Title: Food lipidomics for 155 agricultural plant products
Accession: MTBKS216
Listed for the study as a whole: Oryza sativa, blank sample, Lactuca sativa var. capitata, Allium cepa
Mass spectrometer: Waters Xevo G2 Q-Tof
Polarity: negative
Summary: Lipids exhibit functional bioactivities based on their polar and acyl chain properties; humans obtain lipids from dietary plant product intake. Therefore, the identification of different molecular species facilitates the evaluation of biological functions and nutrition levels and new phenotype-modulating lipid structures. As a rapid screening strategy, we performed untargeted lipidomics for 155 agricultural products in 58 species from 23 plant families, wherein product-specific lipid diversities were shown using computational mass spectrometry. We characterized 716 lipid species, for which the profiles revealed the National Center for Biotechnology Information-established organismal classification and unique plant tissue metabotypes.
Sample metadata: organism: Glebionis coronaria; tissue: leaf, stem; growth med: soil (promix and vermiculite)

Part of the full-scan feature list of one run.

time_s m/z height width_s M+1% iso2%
144 320.715 1.5e2 3 - -
145 851.466 2.2e2 3 - -
145 197.810 5.0e2 5 - -
145 210.948 2.3e2 2 - -
145 662.416 4.4e2 2 61 -
145 124.053 2.1e2 4 - -
145 880.432 1.7e2 3 - -
145 659.409 6.6e2 3 - -
145 799.482 2.3e2 1 - -
145 178.975 1.8e2 1 - -
146 718.464 1.8e2 2 - -
146 162.838 4.0e2 2 - -
146 669.459 2.3e2 2 - -
146 854.475 3.6e2 3 - -
146 162.833 3.3e2 2 - -
146 672.479 2.5e2 2 - -
146 852.460 1.9e2 2 - -
147 610.368 2.5e2 3 - -
147 773.454 2.2e2 2 - -
147 320.722 1.4e2 3 - -
147 158.975 2.7e2 3 - -
147 734.392 2.4e2 4 - -
147 199.806 3.1e2 4 - -
147 142.885 2.6e2 2 - -
147 144.882 2.2e2 8 - -
148 773.474 2.7e2 1 - -
148 691.440 1.8e2 3 - -
148 322.714 1.7e2 2 - -
148 255.825 3.1e2 3 - -
148 717.428 1.5e2 3 - -
148 219.843 5.3e2 3 - -
148 789.468 3.4e2 2 - -
148 693.456 3.2e2 3 - -
148 718.430 3.1e2 2 - -
148 736.356 1.8e2 3 - -
148 758.464 1.4e2 2 - -
148 847.495 2.6e2 3 - -
149 671.468 4.5e2 6 - -
149 610.374 2.6e2 5 - -
149 100.933 3.8e2 6 - -
149 853.496 2.1e2 1 - -
149 693.442 3.0e2 3 - -
149 740.464 2.1e2 3 - -
149 257.818 2.7e2 3 - -
150 868.507 2.9e2 2 - -
150 160.844 2.4e2 3 - -
150 647.420 2.3e2 2 - -
150 763.260 1.8e2 2 - -
150 221.842 6.1e2 4 - -
150 844.434 2.3e2 2 - -
151 841.489 4.1e2 3 - -
151 162.836 2.3e2 3 - -
151 320.717 2.0e2 2 - -
151 653.424 5.8e2 2 - -
151 768.464 1.9e2 3 - -
151 199.803 3.2e2 2 - -
152 195.810 5.0e2 3 - -
152 775.466 2.6e2 2 - -
152 695.469 5.5e2 3 - -
152 805.502 2.6e2 2 - -
152 762.269 2.4e2 3 - -
152 764.370 1.5e2 1 - -
153 762.251 3.2e2 4 - -
153 662.418 3.0e2 2 - -
153 750.455 3.0e2 4 - -
153 723.465 2.1e2 2 - -
153 740.478 2.0e2 2 - -
153 636.408 6.0e2 2 - -
153 647.424 3.4e2 2 - -
154 180.843 5.9e2 3 - -
154 653.432 5.4e2 2 - -
154 796.475 5.0e2 3 - -
154 637.381 4.6e2 2 - -
154 158.974 3.5e2 8 - -
154 221.838 2.1e2 2 - -
154 322.718 2.0e2 1 - -
154 127.052 2.0e2 2 - -
154 695.462 5.9e2 2 - -
154 884.525 1.4e2 2 - -
154 144.883 3.5e2 3 - -
154 843.510 2.8e2 3 - -
154 137.011 2.0e2 1 - -
155 663.429 1.5e2 2 - -
155 636.419 4.8e2 1 - -
155 846.495 2.6e2 2 - -
155 160.843 2.3e2 3 - -
155 695.478 5.6e2 2 - -
155 106.040 3.1e2 2 - -
155 762.250 2.3e2 3 - -
155 806.515 1.9e2 4 - -
156 855.488 3.0e2 2 - -
156 142.879 1.4e2 3 - -
156 797.479 3.3e2 2 - -
156 663.412 2.4e2 2 - -
156 884.507 1.8e2 2 - -
156 857.501 4.3e2 2 - -
156 805.515 4.2e2 4 - -
157 694.466 4.9e2 7 - -
157 872.523 4.9e2 2 - -
157 868.519 5.0e2 4 - -
157 841.478 4.9e2 2 - -
157 162.839 1.9e2 3 - -
157 841.494 4.7e2 2 - -
157 849.507 3.2e2 2 - -
157 787.496 3.0e2 2 - -
157 873.533 2.3e2 2 - -
157 883.464 2.0e2 1 - -
158 882.450 3.4e2 3 - -
158 870.521 1.6e2 2 - -
158 221.845 4.7e2 2 - -
158 635.410 4.2e2 2 - -
159 856.486 3.0e2 1 - -
159 843.501 1.9e2 2 - -
159 852.523 3.8e2 3 - -
159 903.478 2.0e2 6 - -
159 320.722 1.7e2 2 - -
159 223.839 2.2e2 3 - -
160 868.528 2.6e2 2 - -
160 672.462 1.7e2 1 - -
160 693.467 3.0e2 3 - -
160 221.843 5.0e2 7 - -
160 673.482 2.1e2 5 - -
160 842.468 1.9e2 2 - -
160 199.807 2.1e2 2 - -
161 793.487 2.7e2 3 - -
161 158.974 2.6e2 3 - -
161 106.043 1.6e2 2 - -
161 695.469 4.8e2 3 - -
161 987.546 4.3e2 2 76 -
161 142.883 3.4e2 2 - -
161 144.882 1.9e2 2 - -
161 793.477 1.6e2 2 - -
161 109.040 6.1e2 2 - -
161 697.489 2.7e2 2 - -
161 999.587 2.4e2 2 - -
161 873.502 1.6e2 2 - -
162 996.566 3.7e2 4 - -
162 714.437 2.9e2 2 - -
162 1014.580 6.2e2 3 - -
162 693.444 4.5e2 2 - -
162 691.433 1.9e2 3 - -
162 1003.539 3.6e2 3 - -
162 731.443 2.4e2 3 - -
162 995.556 5.6e2 3 - -
162 694.456 2.1e2 2 - -
163 637.382 1.9e2 3 - -
163 777.485 1.5e2 2 - -
163 1047.515 1.4e2 2 - -
163 100.933 4.3e2 3 - -
163 255.822 4.0e2 3 - -
163 952.580 5.7e2 2 - -
163 1065.532 3.0e2 3 - -
163 199.806 2.8e2 4 - -
163 1004.544 2.4e2 2 - -
163 144.877 2.0e2 2 - -
163 671.472 4.3e2 2 69 -
163 160.844 2.8e2 1 - -
163 1050.522 1.8e2 3 - -
164 1013.576 6.5e2 5 - -
164 949.533 4.2e2 3 89 -
164 693.458 3.2e2 3 - -
164 1016.580 3.1e2 2 - -
164 647.425 1.8e2 2 - -
165 998.563 4.1e2 2 - -
165 144.881 1.6e2 4 - -
165 854.538 1.5e2 3 - -
165 849.512 3.8e2 3 - -
165 557.108 3.1e2 2 - -
165 886.554 2.1e2 2 - -
165 322.715 2.4e2 3 - -
166 162.837 1.6e2 2 - -
166 694.463 2.0e2 5 - -
166 174.957 1.9e2 2 - -
166 697.464 1.7e2 3 - -
166 670.457 1.4e2 6 - -
166 195.812 4.3e2 4 - -
166 858.452 5.6e2 2 48 -
167 669.459 2.1e2 1 - -
167 123.054 1.6e2 2 - -
167 773.450 1.9e2 3 - -
167 829.482 3.6e2 1 - -
168 693.449 4.6e2 4 - -
168 775.477 2.0e2 3 - -
168 845.451 1.9e2 4 - -
168 137.009 1.9e2 3 - -
168 855.494 1.8e2 3 - -
168 158.977 3.6e2 2 - -
168 831.495 5.5e2 4 - -
168 158.972 3.4e2 3 - -
168 838.538 2.6e2 1 - -
168 860.439 1.5e2 3 - -
169 827.489 2.2e2 2 - -
169 144.885 2.0e2 3 - -
169 858.451 3.4e2 3 - -
169 645.404 1.7e2 3 - -
169 758.483 2.5e2 2 - -
169 995.579 1.8e2 2 - -
170 219.846 5.2e2 2 - -
170 857.522 4.8e2 2 - -
170 671.479 4.2e2 2 - -
